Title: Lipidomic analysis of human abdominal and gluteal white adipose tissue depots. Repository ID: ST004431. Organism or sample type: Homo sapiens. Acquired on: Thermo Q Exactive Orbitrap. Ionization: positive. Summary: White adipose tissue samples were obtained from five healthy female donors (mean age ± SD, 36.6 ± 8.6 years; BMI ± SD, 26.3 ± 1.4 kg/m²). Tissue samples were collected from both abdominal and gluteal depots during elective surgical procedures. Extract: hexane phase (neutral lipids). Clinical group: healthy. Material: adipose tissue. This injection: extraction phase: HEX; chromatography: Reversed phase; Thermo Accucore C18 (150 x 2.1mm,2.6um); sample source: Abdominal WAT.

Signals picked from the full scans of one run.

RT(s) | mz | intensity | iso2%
1507 | 739.6298 | 1.1e5 | -
1509 | 970.9178 | 1.2e6 | -
1509 | 1159.0599 | 9.3e5 | 33
1509 | 1164.0152 | 5.2e5 | -
1509 | 1043.0142 | 4.9e5 | -
1509 | 639.5773 | 3.5e5 | -
1509 | 483.4100 | 1.9e5 | -
1509 | 365.1065 | 1.5e5 | -
1512 | 969.8269 | 4.7e5 | -
1512 | 869.7957 | 2.2e5 | -
1512 | 1064.9957 | 2.1e5 | -
1512 | 273.2625 | 1.2e5 | -
1512 | 337.2742 | 1.2e5 | -
1515 | 642.5327 | 1.4e5 | -
1518 | 267.2326 | 1.2e5 | -
1520 | 920.8640 | 1.1e6 | -
1520 | 856.7469 | 5.0e5 | -
1520 | 1137.9988 | 3.8e5 | -
1520 | 925.8191 | 3.6e5 | -
1520 | 799.6812 | 1.7e5 | -
1520 | 903.7483 | 1.5e5 | -
1520 | 895.7163 | 1.5e5 | -
1520 | 862.7508 | 1.4e5 | -
1520 | 431.9186 | 1.3e5 | -
1523 | 1016.9525 | 1.7e6 | 13
1523 | 1133.0445 | 6.4e5 | 30
1523 | 1028.9584 | 3.2e5 | -
1523 | 932.9038 | 2.8e5 | -
1523 | 1061.8703 | 2.8e5 | -
1523 | 770.8525 | 1.8e5 | -
1523 | 425.1356 | 1.8e5 | -
1523 | 558.5112 | 1.3e5 | -
1526 | 383.2051 | 1.3e6 | -
1526 | 977.8885 | 1.3e6 | 23
1526 | 1020.9022 | 1.1e6 | -
1526 | 436.3434 | 5.0e5 | -
1526 | 702.8657 | 2.8e5 | -
1526 | 1035.8693 | 2.5e5 | -
1526 | 998.9476 | 2.5e5 | -
1526 | 300.2025 | 1.1e5 | -
